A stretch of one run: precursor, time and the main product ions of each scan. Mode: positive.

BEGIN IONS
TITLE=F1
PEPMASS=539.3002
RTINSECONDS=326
123.115 252
129.054 360
309.228 209
337.113 203
381.211 261
386.117 209
395.475 455
441.334 999
451.484 307
459.346 230
520.369 270
522.378 430
537.294 298
537.363 267
END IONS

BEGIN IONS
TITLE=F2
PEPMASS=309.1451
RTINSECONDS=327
107.084 300
141.070 277
153.069 220
155.081 294
165.067 445
167.085 999
178.078 217
179.083 240
181.098 263
184.086 265
185.100 408
191.083 203
209.124 291
212.148 211
END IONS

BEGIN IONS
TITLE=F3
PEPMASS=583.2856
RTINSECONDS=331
136.058 99
167.033 105
217.100 132
250.184 93
295.216 117
306.263 123
329.143 96
367.162 97
388.255 123
491.111 99
499.326 100
565.283 155
581.285 117
583.288 999
END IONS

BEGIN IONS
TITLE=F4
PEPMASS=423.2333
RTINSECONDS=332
142.942 108
147.035 122
150.062 129
158.120 108
199.077 129
249.097 108
249.998 108
271.047 112
287.083 117
325.148 115
355.157 144
382.383 124
421.207 127
423.234 999
END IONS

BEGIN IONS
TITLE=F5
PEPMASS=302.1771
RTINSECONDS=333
93.071 108
107.087 126
113.043 254
115.055 96
127.057 379
128.062 122
131.086 155
135.116 468
153.131 117
157.103 194
169.104 999
170.105 250
186.126 109
215.109 310
END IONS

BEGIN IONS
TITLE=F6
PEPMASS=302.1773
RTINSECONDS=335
93.072 108
99.026 139
107.086 115
115.057 125
117.069 166
127.057 338
135.117 314
155.084 128
157.103 110
167.083 132
169.104 999
170.107 230
186.132 223
215.107 258
END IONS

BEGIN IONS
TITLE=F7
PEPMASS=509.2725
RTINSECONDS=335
130.087 156
135.082 179
302.081 161
302.171 164
311.158 207
346.243 159
350.176 156
396.248 184
420.154 159
456.283 179
482.116 202
506.355 164
507.264 361
509.275 999
END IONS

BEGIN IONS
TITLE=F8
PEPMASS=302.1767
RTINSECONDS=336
102.093 159
105.070 147
109.101 217
127.055 205
135.114 310
139.118 135
155.088 280
163.109 235
169.104 999
170.108 392
186.128 201
194.095 145
247.992 155
252.264 251
END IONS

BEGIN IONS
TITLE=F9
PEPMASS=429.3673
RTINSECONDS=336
107.969 242
112.076 370
112.090 203
116.071 716
140.068 200
158.079 506
226.116 206
251.085 219
315.237 203
317.152 229
352.282 538
370.296 538
371.299 248
429.371 999
END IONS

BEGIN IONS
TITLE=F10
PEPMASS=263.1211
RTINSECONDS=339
110.974 252
112.990 221
117.022 232
119.017 311
127.036 353
131.002 793
149.011 602
169.045 263
191.020 273
203.021 288
217.037 252
221.087 216
261.131 999
263.124 317
END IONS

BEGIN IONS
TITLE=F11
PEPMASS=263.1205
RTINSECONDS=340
98.979 153
107.088 170
118.081 153
123.075 146
131.003 676
147.031 290
155.024 170
156.032 249
157.068 158
176.046 170
199.026 149
203.025 244
233.035 177
261.129 999
END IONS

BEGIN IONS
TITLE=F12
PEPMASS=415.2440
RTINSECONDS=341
98.979 261
108.093 167
114.124 160
115.093 158
119.085 999
120.088 210
135.079 194
135.110 151
175.985 160
199.147 181
267.991 176
279.107 165
297.096 183
415.240 238
END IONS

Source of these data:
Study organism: Scleractinia
Acquired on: maXis
Preparation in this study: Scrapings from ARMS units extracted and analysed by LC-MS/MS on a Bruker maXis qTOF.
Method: maXis qTOF LC-MS
Setting: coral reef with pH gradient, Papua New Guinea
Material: ARMS unit scrapings
Project: Papua New Guinea pH gradient ARMS
Accession: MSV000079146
